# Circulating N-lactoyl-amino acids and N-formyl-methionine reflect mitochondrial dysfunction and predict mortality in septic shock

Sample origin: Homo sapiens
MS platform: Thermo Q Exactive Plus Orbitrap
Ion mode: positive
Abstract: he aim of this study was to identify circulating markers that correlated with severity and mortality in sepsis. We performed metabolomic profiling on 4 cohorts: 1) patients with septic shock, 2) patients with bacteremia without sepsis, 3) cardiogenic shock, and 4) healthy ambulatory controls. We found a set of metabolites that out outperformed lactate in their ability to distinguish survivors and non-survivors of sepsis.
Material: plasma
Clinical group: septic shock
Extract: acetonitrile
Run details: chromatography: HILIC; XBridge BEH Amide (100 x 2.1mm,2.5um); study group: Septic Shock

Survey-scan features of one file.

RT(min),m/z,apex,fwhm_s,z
2.70,116.071,9.3e6,12,1
2.74,156.102,3.0e6,4,-
2.76,154.086,3.6e6,13,1
2.78,128.082,3.0e7,9,1
2.84,291.236,1.8e7,20,1
2.84,310.201,1.0e7,21,-
2.84,156.102,8.5e6,11,1
2.84,288.217,4.6e6,20,1
2.84,154.097,3.2e6,9,1
2.84,334.126,2.3e6,19,1
2.86,174.113,2.0e7,11,1
2.86,271.165,9.6e6,24,1
2.86,293.147,5.1e6,22,1
2.88,245.092,5.6e6,24,1
2.88,115.050,3.6e6,11,1
2.90,170.060,4.0e6,24,1
2.92,105.034,1.1e7,7,1
2.92,314.171,1.1e7,13,1
2.92,512.121,2.7e6,26,1
2.94,180.066,1.3e7,20,1
2.94,190.050,5.6e6,20,1
2.94,334.165,4.3e6,15,1
2.94,230.096,4.0e6,11,1
2.94,118.065,2.3e6,21,1
2.98,105.034,1.0e7,16,1
3.02,154.061,2.9e6,13,1
3.02,286.103,2.3e6,11,1
3.04,151.062,1.4e7,12,1
3.04,283.104,6.4e6,12,1
3.04,195.077,3.2e6,14,1
3.04,120.044,3.1e6,14,1
3.04,218.081,3.0e6,22,1
3.04,305.086,2.5e6,12,1
3.04,246.108,2.3e6,8,1
3.06,456.202,3.8e6,13,1
3.10,257.150,1.5e7,9,1
3.10,279.132,8.9e6,7,1
3.12,376.096,4.2e6,8,1
3.13,137.046,2.7e7,6,1
3.13,180.102,1.3e7,6,1
3.13,159.028,4.7e6,6,1
3.13,198.113,2.9e6,5,1
3.17,286.201,2.1e7,12,1
3.17,250.105,4.1e6,6,1
3.19,114.062,6.0e6,5,-
3.23,136.048,1.0e7,7,1
3.25,100.076,3.9e6,13,1
3.25,114.108,2.9e6,13,-
3.27,249.107,6.7e6,9,1
3.29,114.066,2.4e9,12,1
3.29,227.125,5.0e8,9,1
3.29,115.069,1.1e8,12,1
3.29,115.063,2.6e7,13,1
3.31,228.122,1.0e7,9,1
3.33,302.138,8.7e6,9,1
3.33,114.080,3.6e6,9,-
3.35,300.155,2.7e7,9,1
3.35,200.074,4.9e6,9,1
3.35,330.227,3.3e6,12,1
3.35,114.025,3.2e6,9,-
3.35,137.083,2.2e6,9,-
3.38,174.149,3.6e6,6,1
3.38,122.096,3.4e6,6,1
3.40,356.193,6.5e6,8,1
3.40,370.208,6.3e6,9,1
3.40,568.215,5.5e6,27,-
3.40,166.072,4.6e6,10,1
3.42,312.130,6.3e6,8,1
3.42,260.186,2.8e6,9,1
3.46,257.150,3.4e7,7,1
3.46,182.118,1.4e7,5,1
3.46,247.092,8.1e6,8,1
3.46,115.050,6.7e6,8,1
3.46,181.061,3.3e6,7,1
3.46,261.144,2.3e6,8,1
3.48,116.107,3.0e7,5,1
3.48,271.092,9.9e6,7,1
3.48,378.177,4.6e6,9,-
3.50,376.096,6.5e6,12,1
3.52,112.112,1.4e7,6,1
3.52,163.042,3.4e6,3,-
3.56,181.053,2.8e7,9,1
3.56,84.044,8.4e6,7,1
3.58,112.051,5.5e6,5,1
3.58,163.042,4.7e6,6,1
3.60,91.054,9.0e6,6,-
3.60,711.070,4.6e6,21,-
3.60,182.067,2.3e6,7,-
3.62,245.150,3.3e7,5,1
3.64,243.134,2.1e8,5,1
3.64,226.107,6.0e6,5,1
3.64,225.123,3.2e6,5,-
3.64,338.050,3.1e6,20,-
3.64,168.595,3.0e6,6,2
3.66,336.183,1.3e7,7,1
3.66,713.067,5.9e6,21,-
3.66,715.064,4.6e6,21,-
3.66,83.060,3.4e6,6,1
3.66,101.071,3.1e6,5,-
3.66,170.045,2.9e6,16,1
